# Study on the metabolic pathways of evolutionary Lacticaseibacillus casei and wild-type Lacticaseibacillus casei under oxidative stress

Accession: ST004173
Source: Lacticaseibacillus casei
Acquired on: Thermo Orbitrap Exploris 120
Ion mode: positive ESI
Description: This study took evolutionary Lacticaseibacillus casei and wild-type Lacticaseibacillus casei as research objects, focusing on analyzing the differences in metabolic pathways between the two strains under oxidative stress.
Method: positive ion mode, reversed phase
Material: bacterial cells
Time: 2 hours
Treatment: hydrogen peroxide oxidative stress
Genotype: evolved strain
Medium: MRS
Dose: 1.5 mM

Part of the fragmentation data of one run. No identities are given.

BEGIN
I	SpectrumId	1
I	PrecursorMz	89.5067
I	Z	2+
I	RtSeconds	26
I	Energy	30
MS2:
42.0338  20
68.9935  12
77.9988  100
78.5004  4
82.9965  16
87.0040  63
89.5067  5
98.5119  4
113.9636  56
131.9739  7
END

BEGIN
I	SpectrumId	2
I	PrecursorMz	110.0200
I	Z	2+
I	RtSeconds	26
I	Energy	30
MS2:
68.9934  10
77.9987  100
78.5003  6
82.9965  4
87.0040  71
88.0043  5
89.5067  43
98.5119  24
113.9636  43
131.9742  8
END

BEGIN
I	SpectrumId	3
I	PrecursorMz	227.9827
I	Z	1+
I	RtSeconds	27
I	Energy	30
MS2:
83.0868  58
86.0968  68
100.1132  100
163.9409  98
END

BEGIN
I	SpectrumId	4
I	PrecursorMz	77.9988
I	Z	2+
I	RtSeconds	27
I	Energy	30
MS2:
40.9144  19
77.9988  100
87.0040  75
113.9637  88
122.3174  19
END

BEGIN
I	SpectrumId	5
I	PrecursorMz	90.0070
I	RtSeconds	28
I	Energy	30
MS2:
42.0338  20
44.0495  3
68.9934  14
77.9988  100
78.9989  7
82.9966  21
87.0040  63
88.0043  7
END

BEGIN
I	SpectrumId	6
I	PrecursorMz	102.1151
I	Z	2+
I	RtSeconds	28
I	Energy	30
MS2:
58.0651  32
70.0126  29
71.0730  46
72.0808  22
79.0179  31
85.0284  15
85.0886  100
93.6019  11
112.1121  14
129.1387  10
END

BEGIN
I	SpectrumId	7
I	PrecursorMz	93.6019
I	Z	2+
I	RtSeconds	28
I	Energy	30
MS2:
57.0573  10
58.0652  16
62.0238  27
71.0291  58
71.0730  100
72.0808  10
73.5318  16
82.5371  24
85.0886  77
112.1121  18
END

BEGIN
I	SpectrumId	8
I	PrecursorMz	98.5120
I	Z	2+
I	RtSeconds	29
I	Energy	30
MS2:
56.9648  100
71.0491  10
77.5002  6
77.9988  60
82.9965  7
87.0040  60
88.0045  8
89.5069  11
98.5122  15
113.9636  36
END

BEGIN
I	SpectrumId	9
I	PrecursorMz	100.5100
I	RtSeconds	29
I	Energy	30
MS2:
69.0334  25
82.0137  100
89.0020  43
END

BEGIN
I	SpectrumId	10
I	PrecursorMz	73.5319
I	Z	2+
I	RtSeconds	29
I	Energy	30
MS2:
42.0338  4
53.0185  6
62.0238  86
62.5243  10
67.0216  7
71.0291  100
71.5297  12
73.5318  5
82.0138  10
82.5370  6
END

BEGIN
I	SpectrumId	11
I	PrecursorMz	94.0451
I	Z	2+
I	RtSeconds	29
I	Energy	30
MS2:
53.0185  12
62.0238  100
62.5243  13
71.0291  87
71.5297  12
73.5317  57
74.0325  9
82.0137  12
82.5370  49
83.0378  8
END

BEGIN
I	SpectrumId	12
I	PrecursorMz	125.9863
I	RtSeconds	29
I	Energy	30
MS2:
84.9596  100
102.9702  3
END

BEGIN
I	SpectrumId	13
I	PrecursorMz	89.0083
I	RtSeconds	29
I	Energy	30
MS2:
42.0338  34
65.9924  5
68.9934  12
74.9977  2
77.0010  4
77.9987  100
82.9965  19
86.0063  4
87.0040  75
89.0085  2
END

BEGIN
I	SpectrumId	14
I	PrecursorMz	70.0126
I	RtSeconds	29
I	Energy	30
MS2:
40.4940  12
42.0338  44
49.4993  69
56.9648  99
58.5046  100
59.0063  2
61.0073  27
63.5024  4
67.5099  43
70.0126  87
END

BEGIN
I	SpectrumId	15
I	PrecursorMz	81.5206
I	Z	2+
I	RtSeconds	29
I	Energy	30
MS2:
42.0338  54
62.5244  63
63.0226  80
71.0291  30
71.5300  83
72.0091  32
72.0278  100
83.0376  27
84.0443  34
84.0809  30
END

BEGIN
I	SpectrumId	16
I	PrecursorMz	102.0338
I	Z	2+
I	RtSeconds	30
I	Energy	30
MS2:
49.4993  8
56.9648  10
58.5046  5
61.0073  65
61.5090  3
70.0125  100
70.5145  4
79.0178  34
81.5205  7
90.5257  3
END

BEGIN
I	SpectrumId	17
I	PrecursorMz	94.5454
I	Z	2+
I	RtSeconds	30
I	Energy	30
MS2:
53.0185  18
62.0238  100
62.5244  16
63.0226  15
67.0216  13
71.0291  80
71.5297  13
73.5318  49
82.0138  20
82.5371  53
END

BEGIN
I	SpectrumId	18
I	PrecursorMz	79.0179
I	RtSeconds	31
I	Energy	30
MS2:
40.4940  5
42.0338  16
49.4993  31
56.9648  36
58.5046  39
61.0073  38
67.5098  16
70.0126  100
70.5143  4
79.0179  60
END

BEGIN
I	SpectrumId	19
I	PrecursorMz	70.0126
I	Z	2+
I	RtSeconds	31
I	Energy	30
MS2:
42.0338  41
56.9648  14
57.0573  10
58.5047  9
62.0238  100
62.5244  14
71.5296  24
79.5196  8
82.0138  67
100.0241  25
END

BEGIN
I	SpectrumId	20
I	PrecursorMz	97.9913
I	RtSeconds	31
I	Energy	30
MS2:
56.9648  100
97.9912  3
END

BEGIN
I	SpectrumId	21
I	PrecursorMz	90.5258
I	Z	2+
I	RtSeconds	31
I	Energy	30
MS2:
42.0338  8
49.4993  13
56.9648  18
58.5047  10
61.0073  78
67.5099  4
70.0126  100
79.0179  42
81.5208  6
88.0229  4
END

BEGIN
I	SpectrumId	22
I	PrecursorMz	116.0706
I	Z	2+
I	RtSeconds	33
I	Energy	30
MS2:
56.0495  2
60.0557  3
70.0652  100
84.0808  6
116.0706  99
175.1190  9
END

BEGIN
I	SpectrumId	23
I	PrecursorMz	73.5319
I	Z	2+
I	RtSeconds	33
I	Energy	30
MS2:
42.0338  6
51.0573  61
53.0188  7
62.0238  100
62.5243  10
67.0217  20
71.0291  100
71.5297  11
82.0138  17
82.5370  7
END

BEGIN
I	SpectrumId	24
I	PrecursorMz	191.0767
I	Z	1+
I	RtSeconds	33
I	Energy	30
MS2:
122.9245  1
191.0766  100
END

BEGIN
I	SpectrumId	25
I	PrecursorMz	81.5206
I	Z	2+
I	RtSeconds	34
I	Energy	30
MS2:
40.4939  5
42.0338  19
49.4994  33
56.9648  44
58.5046  36
61.0074  40
67.5100  15
70.0126  100
79.0179  64
88.0235  5
END

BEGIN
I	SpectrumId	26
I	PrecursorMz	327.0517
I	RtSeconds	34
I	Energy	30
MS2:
122.9245  9
191.0766  100
END

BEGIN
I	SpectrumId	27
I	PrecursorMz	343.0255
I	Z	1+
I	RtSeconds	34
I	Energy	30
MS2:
122.9245  10
191.0767  12
207.0505  100
END

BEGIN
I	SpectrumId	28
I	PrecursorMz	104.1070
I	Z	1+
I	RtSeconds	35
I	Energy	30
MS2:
60.0807  2
104.1068  100
END

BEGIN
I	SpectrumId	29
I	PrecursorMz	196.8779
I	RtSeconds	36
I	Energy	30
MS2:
65.0109  2
82.0374  5
137.0685  39
138.0525  54
162.0638  17
163.0475  2
179.0903  100
180.0744  32
196.8777  73
END

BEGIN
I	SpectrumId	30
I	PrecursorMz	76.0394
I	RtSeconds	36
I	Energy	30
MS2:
58.0651  1
76.0393  100
END

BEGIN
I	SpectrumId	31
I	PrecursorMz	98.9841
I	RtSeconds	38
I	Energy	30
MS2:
80.9736  1
98.9841  100
END

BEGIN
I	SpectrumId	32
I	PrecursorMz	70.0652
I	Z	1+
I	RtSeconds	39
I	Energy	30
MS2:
70.0651  100
END

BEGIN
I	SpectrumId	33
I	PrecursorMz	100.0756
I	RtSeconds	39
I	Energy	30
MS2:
72.0445  1
100.0756  100
END

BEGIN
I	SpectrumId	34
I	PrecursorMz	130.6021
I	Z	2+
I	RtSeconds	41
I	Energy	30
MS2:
60.0556  5
70.0651  71
71.0491  7
84.0444  27
84.0808  100
85.0840  7
86.0964  38
112.0868  38
114.0912  7
147.1128  6
END

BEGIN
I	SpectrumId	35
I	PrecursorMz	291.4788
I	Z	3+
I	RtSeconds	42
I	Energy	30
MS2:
127.0867  67
129.1023  100
147.1131  42
155.0814  40
244.1653  74
301.1880  75
329.1562  49
372.2267  50
444.1846  63
572.2410  67
END

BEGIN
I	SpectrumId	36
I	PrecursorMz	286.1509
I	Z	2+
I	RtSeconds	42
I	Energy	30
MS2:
70.0652  31
112.0872  5
116.0706  9
127.0865  15
154.0612  5
227.1026  13
252.0974  5
269.1247  11
286.1510  100
416.2253  16
END

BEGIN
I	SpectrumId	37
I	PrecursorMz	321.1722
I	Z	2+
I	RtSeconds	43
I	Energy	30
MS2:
70.0651  100
72.0807  17
117.0658  15
127.0865  16
141.1023  17
145.0608  14
249.1449  40
329.1933  38
400.2301  74
497.2836  19
END

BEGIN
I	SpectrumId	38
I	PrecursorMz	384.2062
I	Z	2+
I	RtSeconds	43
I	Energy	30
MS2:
86.0600  100
101.0709  82
129.0658  31
143.0814  32
171.0764  36
320.1767  97
469.2761  58
481.2520  35
526.2985  69
639.3465  48
END

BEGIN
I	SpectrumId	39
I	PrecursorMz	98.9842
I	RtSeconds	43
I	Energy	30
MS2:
80.9735  1
98.9841  100
END

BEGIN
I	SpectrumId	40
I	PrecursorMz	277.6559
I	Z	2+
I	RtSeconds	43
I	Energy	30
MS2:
70.0651  100
127.0866  50
155.0815  20
175.1191  11
213.0870  12
249.1452  9
255.1451  12
329.1931  21
400.2302  49
401.2335  10
END

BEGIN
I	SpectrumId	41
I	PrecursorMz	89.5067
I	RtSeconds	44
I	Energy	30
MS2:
42.0338  2
44.0495  100
77.9988  11
87.0041  7
END

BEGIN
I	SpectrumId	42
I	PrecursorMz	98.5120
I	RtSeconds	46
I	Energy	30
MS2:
80.9737  100
END

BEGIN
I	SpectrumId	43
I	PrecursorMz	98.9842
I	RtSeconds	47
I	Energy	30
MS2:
80.9736  1
98.9841  100
END

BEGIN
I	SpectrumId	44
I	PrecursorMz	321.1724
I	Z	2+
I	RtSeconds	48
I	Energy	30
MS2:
70.0651  100
72.0808  18
117.0658  16
127.0865  16
141.1022  11
145.0610  11
249.1452  38
329.1934  32
400.2303  72
497.2827  19
END

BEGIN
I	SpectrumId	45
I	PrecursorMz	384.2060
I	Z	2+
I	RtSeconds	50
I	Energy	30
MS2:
86.0599  100
101.0709  86
171.0762  34
320.1769  96
320.6788  33
396.1883  30
469.2765  53
481.2510  39
526.2983  60
639.3454  48
END

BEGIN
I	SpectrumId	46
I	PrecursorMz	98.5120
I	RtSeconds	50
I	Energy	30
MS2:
80.9735  100
END

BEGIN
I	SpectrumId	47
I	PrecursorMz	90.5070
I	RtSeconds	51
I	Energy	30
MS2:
42.0338  2
44.0495  100
45.0529  3
77.9989  3
78.9988  4
88.0042  8
END

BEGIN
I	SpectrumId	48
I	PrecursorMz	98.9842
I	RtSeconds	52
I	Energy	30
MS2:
77.9986  1
80.9735  1
87.0040  1
88.0041  1
98.9841  100
END

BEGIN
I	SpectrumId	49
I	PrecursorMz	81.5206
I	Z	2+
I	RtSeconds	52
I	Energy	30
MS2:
42.0338  20
49.4994  24
53.0388  9
56.9648  44
58.5046  64
61.0075  30
67.5099  43
70.0126  90
79.0179  100
79.0545  8
END

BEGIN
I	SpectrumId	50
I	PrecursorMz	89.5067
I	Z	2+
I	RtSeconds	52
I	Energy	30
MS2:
42.0338  16
44.0495  98
68.9934  8
77.5004  4
77.9987  100
82.9966  12
87.0040  73
89.5068  8
113.9636  54
131.9746  7
END

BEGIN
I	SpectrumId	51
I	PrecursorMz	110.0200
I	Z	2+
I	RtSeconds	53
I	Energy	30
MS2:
68.9934  6
77.9987  100
87.0040  100
87.5054  5
88.0042  7
89.5067  39
98.5119  27
99.5121  5
113.9636  31
131.9741  9
END

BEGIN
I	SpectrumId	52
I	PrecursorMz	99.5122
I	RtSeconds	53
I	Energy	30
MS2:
58.0288  67
71.0491  75
72.0445  88
80.9737  97
88.0042  100
END

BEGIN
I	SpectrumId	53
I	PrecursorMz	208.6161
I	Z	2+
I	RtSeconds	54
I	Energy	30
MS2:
60.0444  100
70.0651  30
84.0807  24
117.0658  29
136.5894  19
144.0660  11
145.0610  16
175.1189  54
272.1720  36
329.1938  30
END

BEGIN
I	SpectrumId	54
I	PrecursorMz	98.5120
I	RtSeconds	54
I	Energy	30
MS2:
71.0492  39
77.9988  80
80.9735  52
87.0040  100
END

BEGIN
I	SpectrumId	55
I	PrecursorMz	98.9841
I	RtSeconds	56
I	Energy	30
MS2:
43.0178  1
71.0491  2
72.0442  1
77.9986  1
80.9738  1
88.0041  1
98.9841  100
END

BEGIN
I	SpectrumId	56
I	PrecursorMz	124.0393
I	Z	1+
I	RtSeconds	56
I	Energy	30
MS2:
80.0494  1
124.0391  100
END

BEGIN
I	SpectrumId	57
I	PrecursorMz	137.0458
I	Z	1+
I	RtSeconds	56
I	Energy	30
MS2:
137.0178  1
137.0457  100
137.0675  1
137.0732  1
END

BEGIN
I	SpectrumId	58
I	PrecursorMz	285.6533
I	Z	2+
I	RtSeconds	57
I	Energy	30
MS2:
70.0651  100
116.0709  8
127.0865  58
155.0811  14
175.1188  8
227.1025  8
255.1453  9
329.1938  12
416.2253  56
417.2274  10
END

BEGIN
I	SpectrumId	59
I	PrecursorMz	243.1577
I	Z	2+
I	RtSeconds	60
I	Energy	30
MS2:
70.0651  27
84.0808  12
86.0964  100
129.1022  11
130.0862  8
131.1179  11
132.0654  14
147.1127  12
354.2140  10
355.1965  14
END

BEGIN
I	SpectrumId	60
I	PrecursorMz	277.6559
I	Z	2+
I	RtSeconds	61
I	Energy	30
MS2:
70.0652  100
127.0865  61
155.0814  24
175.1189  10
249.1451  12
255.1449  14
312.1664  7
329.1931  22
400.2303  68
401.2330  12
END

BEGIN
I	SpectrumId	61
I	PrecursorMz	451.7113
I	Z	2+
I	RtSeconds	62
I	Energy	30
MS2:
101.0709  66
129.0657  22
171.0766  25
329.1934  26
355.6827  49
387.6820  100
388.1829  33
597.3104  45
661.3091  39
710.3571  38
END

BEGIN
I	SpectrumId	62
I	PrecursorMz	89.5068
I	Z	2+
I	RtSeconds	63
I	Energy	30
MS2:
42.0339  14
44.0495  60
68.9935  10
77.9988  100
78.5004  5
82.9966  11
87.0041  76
98.5120  5
113.9637  47
131.9744  7
END

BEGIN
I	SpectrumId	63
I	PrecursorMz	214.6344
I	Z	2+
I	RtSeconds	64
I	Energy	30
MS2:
55.0543  5
70.0652  9
72.0808  100
127.0866  6
129.1023  4
175.1190  20
272.1719  9
312.1668  5
329.1933  32
330.1962  5
END

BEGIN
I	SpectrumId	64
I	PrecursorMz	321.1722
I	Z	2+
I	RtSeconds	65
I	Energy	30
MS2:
70.0652  100
117.0659  18
127.0865  16
141.1021  14
145.0609  13
249.1452  43
329.1933  37
400.2305  78
401.2327  14
497.2832  19
END

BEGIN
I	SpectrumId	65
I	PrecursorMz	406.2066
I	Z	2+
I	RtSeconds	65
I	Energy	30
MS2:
86.0600  23
137.0459  22
187.1077  100
197.1036  15
357.1765  15
427.2412  43
455.2363  38
597.3108  44
625.3052  76
626.3081  16
END

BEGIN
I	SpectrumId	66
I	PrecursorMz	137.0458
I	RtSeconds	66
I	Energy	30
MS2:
121.0648  3
137.0457  100
END

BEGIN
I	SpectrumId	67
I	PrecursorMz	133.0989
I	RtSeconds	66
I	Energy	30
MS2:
70.0732  3
86.0964  37
87.0997  100
END

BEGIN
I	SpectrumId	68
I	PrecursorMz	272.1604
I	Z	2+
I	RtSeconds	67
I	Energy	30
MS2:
70.0652  100
72.0808  7
86.0963  3
129.1023  2
169.1335  93
175.1062  11
197.1284  34
272.1626  17
END

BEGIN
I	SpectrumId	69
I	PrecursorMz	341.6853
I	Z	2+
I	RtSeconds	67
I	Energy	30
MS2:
101.0709  43
115.0865  29
127.0865  42
155.0815  26
269.1419  28
277.6557  75
329.1931  100
440.2256  39
457.2519  100
554.3045  34
END

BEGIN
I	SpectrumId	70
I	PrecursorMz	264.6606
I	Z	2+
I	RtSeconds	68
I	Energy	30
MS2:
70.0651  21
72.0808  44
84.0808  8
129.1022  100
147.1125  8
157.0971  11
226.1548  7
244.1655  27
301.1870  22
372.2243  30
END

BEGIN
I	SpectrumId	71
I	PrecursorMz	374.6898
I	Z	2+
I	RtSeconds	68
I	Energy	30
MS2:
84.0808  14
86.0964  100
129.1022  25
147.1128  17
187.1441  11
231.0976  15
258.1450  13
276.1553  11
387.1878  11
635.2896  20
END

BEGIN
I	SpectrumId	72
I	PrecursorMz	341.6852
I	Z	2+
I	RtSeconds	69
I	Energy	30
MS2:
101.0709  43
127.0866  51
129.0657  28
277.6556  59
278.1530  29
329.1932  100
440.2264  48
457.2519  93
458.2442  33
554.3038  32
END

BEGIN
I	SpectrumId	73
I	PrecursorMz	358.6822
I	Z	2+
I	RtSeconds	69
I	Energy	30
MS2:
84.0808  24
86.0600  79
86.0964  22
101.0710  100
129.0658  33
129.1023  74
294.6529  74
299.1705  23
414.1968  23
475.2484  25
END

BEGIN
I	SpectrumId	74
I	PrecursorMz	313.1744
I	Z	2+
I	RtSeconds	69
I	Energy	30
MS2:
70.0651  100
86.0964  12
127.0867  20
141.1022  17
249.1450  41
249.6470  13
329.1924  39
400.2303  83
401.2338  14
497.2825  15
END

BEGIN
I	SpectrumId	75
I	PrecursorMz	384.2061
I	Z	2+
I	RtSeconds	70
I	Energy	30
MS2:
86.0601  97
101.0709  76
143.0815  31
171.0764  37
320.1767  100
320.6782  39
469.2776  49
481.2525  32
526.2982  67
639.3458  41
END

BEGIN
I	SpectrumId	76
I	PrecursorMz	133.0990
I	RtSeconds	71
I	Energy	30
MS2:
86.0964  41
87.0997  100
END

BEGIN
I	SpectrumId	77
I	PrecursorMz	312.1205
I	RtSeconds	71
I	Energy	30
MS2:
70.0652  2
86.0964  63
132.1019  100
END

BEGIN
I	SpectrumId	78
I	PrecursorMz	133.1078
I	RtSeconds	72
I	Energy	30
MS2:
86.0964  34
87.0997  100
133.1056  10
END

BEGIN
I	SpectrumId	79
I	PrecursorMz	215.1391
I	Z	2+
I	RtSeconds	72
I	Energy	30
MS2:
70.0652  100
72.0808  6
86.0964  3
169.1336  3
215.1390  41
END

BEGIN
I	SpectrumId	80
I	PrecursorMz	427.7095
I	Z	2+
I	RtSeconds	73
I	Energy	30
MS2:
141.0659  43
159.0765  56
187.0716  52
187.1069  36
244.1294  31
277.6555  49
329.1934  65
554.3062  46
611.3265  31
668.3478  100
END

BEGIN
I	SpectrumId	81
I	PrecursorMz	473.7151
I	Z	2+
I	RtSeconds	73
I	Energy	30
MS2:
127.0865  17
155.0814  20
187.1076  100
244.1288  16
602.2524  11
716.2957  11
732.3282  23
742.3097  12
760.3224  56
761.3267  17
END

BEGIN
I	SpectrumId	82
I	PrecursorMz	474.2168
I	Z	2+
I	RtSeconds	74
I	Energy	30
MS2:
127.0869  17
155.0814  21
187.1077  100
244.1291  16
602.2522  13
716.2987  14
732.3269  24
742.3093  14
760.3218  57
761.3218  20
END

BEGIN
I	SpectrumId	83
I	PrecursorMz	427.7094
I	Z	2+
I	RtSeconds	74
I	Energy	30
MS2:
102.0549  22
141.0658  48
159.0763  69
187.0713  48
277.6554  41
329.1930  58
554.3048  44
611.3257  27
668.3472  100
669.3500  39
END

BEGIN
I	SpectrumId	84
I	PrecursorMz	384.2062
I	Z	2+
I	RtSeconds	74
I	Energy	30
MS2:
86.0601  92
101.0710  73
129.0659  29
143.0816  26
171.0763  31
320.1769  100
320.6783  26
469.2770  48
526.2985  60
639.3466  44
END

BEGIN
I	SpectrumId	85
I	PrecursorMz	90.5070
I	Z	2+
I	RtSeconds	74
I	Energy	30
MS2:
42.0339  5
44.0495  100
77.9988  9
78.5004  17
78.9989  10
87.0041  9
87.5052  16
88.0042  29
113.9638  7
114.9646  5
END

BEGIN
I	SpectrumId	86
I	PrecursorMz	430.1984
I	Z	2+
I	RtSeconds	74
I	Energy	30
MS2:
127.0867  20
155.0813  30
187.1078  100
244.1294  24
515.2213  12
629.2637  14
645.2972  25
655.2784  14
673.2903  59
674.2922  16
END

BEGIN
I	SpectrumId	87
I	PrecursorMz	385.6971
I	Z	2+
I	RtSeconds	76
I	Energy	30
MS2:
127.0502  39
159.0764  30
173.0556  61
244.1656  39
301.1874  43
469.2771  43
470.2795  17
526.2985  100
527.3020  33
597.3354  36
END

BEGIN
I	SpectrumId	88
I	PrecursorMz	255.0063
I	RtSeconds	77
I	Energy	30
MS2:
194.1287  15
195.1126  100
196.1160  24
211.0163  7
237.1346  8
238.1378  2
END

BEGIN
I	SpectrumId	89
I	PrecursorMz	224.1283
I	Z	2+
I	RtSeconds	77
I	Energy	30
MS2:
58.0651  7
60.0444  3
60.0808  4
84.0807  3
86.0964  6
93.0698  6
121.0647  8
129.1022  8
165.0546  38
224.1280  100
END

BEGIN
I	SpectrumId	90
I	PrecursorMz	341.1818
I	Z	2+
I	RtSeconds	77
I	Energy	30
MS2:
127.0865  16
133.0608  18
155.0814  39
187.1076  100
244.1292  46
244.1654  48
277.6566  14
329.1927  14
341.1795  11
457.2511  17
END

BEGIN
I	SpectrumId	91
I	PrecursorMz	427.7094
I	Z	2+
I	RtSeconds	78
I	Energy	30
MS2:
102.0549  26
141.0659  56
159.0764  70
187.0713  41
277.6556  36
329.1931  53
554.3040  37
611.3260  20
668.3472  100
669.3466  33
END

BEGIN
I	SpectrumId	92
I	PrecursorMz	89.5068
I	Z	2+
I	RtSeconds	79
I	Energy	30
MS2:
42.0338  16
44.0495  22
68.9934  8
77.9988  100
78.5001  5
82.9966  13
87.0040  72
89.5066  6
113.9637  55
131.9742  7
END

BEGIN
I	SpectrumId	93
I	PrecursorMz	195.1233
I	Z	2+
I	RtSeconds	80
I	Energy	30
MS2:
69.0699  16
70.0652  17
84.0444  12
84.0808  51
86.0964  100
89.0597  23
98.0599  15
125.0709  46
129.1022  84
167.1179  79
END

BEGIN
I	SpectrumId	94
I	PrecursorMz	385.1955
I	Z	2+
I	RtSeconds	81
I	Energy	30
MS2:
101.0709  20
127.0502  29
159.0763  29
173.0556  55
244.1651  30
301.1867  42
469.2776  41
526.2983  100
527.2991  26
597.3359  41
END

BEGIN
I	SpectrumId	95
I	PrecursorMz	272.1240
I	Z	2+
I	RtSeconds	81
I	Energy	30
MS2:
70.0652  100
86.0602  18
86.0964  20
90.0549  15
102.0549  16
141.0657  19
159.0764  26
171.0766  31
175.1193  15
187.1074  28
END

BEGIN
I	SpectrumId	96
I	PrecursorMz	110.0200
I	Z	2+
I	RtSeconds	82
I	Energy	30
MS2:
68.9934  8
77.9987  100
78.5002  5
87.0040  83
87.5052  4
88.0042  4
89.5067  41
98.5119  26
113.9636  37
131.9742  9
END

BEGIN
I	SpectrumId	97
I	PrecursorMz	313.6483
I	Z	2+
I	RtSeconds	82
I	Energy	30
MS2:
70.0652  73
72.0808  85
84.0444  90
86.0964  58
110.0713  36
118.0864  32
129.1021  33
130.0498  100
147.0766  43
195.0874  72
END

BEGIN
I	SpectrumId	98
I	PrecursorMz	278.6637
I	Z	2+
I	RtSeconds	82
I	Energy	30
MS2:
70.0652  22
72.0808  100
101.0710  62
129.0658  20
143.1181  9
175.1190  22
255.1458  11
312.1664  13
329.1931  62
428.2617  38
END

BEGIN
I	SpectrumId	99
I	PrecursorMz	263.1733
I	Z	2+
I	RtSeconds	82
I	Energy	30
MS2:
70.0651  46
84.0807  10
86.0964  100
120.0804  15
129.1026  12
147.1131  11
157.1336  81
226.1547  10
244.1655  65
341.2185  38
END

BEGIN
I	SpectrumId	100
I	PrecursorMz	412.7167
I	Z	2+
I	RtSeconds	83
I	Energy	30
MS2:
101.0709  100
129.1022  73
143.0815  57
171.0762  61
187.1078  55
263.6529  63
348.6875  83
396.1879  53
526.2985  67
583.3213  61
END

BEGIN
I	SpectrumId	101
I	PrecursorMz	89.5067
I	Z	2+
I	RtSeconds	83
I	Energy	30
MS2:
42.0338  16
44.0495  18
68.9935  11
77.9988  100
82.9965  17
87.0040  78
89.5066  7
98.5119  5
113.9637  60
131.9740  7
END

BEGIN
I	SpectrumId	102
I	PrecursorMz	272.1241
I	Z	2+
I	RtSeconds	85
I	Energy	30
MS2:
70.0652  100
86.0600  15
86.0964  14
90.0550  12
102.0550  15
141.0659  22
159.0764  26
171.0763  38
187.0723  14
187.1074  31
END

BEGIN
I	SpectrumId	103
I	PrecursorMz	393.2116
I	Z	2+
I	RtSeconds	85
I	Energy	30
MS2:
86.0600  91
99.0553  36
117.0658  43
145.0609  29
244.1657  22
301.1874  49
321.1841  100
321.6859  25
528.3143  53
641.3606  46
END

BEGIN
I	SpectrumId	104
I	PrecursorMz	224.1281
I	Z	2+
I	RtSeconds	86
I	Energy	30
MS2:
58.0651  7
60.0809  4
84.0808  5
86.0965  8
93.0699  7
121.0646  9
129.1024  8
165.0546  32
178.0722  23
224.1280  100
END

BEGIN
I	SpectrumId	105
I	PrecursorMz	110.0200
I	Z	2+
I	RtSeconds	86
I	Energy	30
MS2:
68.9934  7
77.9987  100
78.5003  5
87.0040  82
87.5055  4
88.0042  4
89.5067  42
98.5119  28
113.9636  38
131.9741  9
END

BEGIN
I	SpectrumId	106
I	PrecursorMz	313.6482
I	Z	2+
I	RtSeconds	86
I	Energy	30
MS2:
70.0652  42
72.0808  100
106.0500  19
110.0711  18
118.0862  40
129.1022  26
181.0969  17
195.0889  30
209.0920  16
267.0061  18
END

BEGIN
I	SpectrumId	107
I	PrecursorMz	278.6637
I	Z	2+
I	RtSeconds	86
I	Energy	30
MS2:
70.0651  11
72.0808  100
101.0709  60
129.0658  22
175.1189  21
255.1448  10
272.1713  10
312.1657  11
329.1931  65
428.2616  36
END

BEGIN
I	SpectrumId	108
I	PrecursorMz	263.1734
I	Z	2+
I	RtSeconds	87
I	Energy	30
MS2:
70.0652  41
84.0807  11
86.0964  100
129.1023  13
147.1131  15
157.1336  81
171.1128  9
226.1547  10
244.1656  64
341.2182  44
END

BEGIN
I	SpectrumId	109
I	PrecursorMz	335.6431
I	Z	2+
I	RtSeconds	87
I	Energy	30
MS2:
76.0393  61
86.0964  52
88.0393  31
110.0711  40
145.0607  87
178.0609  28
191.0662  100
195.0874  72
226.6158  23
367.1366  25
END

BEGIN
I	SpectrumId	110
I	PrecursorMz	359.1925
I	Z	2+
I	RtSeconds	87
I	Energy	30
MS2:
86.0599  13
86.0964  14
127.0864  8
129.1019  9
155.0816  20
171.0767  9
203.1024  100
242.1133  14
246.1085  56
260.1240  38
END

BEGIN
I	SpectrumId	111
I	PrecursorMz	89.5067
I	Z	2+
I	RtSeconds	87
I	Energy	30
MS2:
42.0338  19
44.0495  18
68.9934  10
77.9987  100
82.9965  16
87.0040  79
89.5067  7
98.5119  5
113.9636  58
131.9742  9
END

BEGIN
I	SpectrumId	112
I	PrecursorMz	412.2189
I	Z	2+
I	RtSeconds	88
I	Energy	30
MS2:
101.0709  33
127.0864  26
129.1022  26
141.1021  30
155.0813  54
169.0970  31
187.1075  100
226.1186  39
244.1293  85
412.2197  39
END

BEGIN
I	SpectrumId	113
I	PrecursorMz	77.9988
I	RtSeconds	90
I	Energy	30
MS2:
40.9441  90
42.0340  100
44.2917  86
76.0199  95
END

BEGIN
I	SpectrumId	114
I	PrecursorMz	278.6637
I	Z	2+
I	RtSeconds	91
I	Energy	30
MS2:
70.0652  12
72.0808  100
101.0709  53
129.0659  20
175.1188  19
255.1450  11
272.1723  12
312.1670  15
329.1932  63
428.2614  35
END

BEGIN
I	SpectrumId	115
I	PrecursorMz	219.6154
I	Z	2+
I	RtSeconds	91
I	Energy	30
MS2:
70.0650  5
72.0808  7
74.0601  12
84.0808  29
86.0963  7
120.0808  100
121.0840  7
166.0862  9
176.0926  7
228.1229  31
END

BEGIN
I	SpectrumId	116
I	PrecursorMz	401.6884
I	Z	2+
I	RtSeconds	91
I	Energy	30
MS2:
155.0816  17
187.1078  99
244.1291  21
317.1125  46
487.2267  14
572.2416  18
588.2726  13
598.2615  16
616.2698  100
617.2724  23
END

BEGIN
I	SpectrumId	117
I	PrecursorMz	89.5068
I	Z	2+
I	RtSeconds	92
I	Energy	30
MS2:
42.0338  19
44.0495  13
68.9935  10
77.9988  100
82.9965  15
87.0040  71
89.5068  7
98.5121  5
113.9636  60
131.9741  9
END

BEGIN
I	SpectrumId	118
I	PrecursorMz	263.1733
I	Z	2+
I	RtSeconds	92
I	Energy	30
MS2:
70.0651  40
72.0808  9
84.0807  11
86.0964  100
129.1023  17
147.1129  18
157.1335  77
226.1547  10
244.1656  57
341.2183  35
END
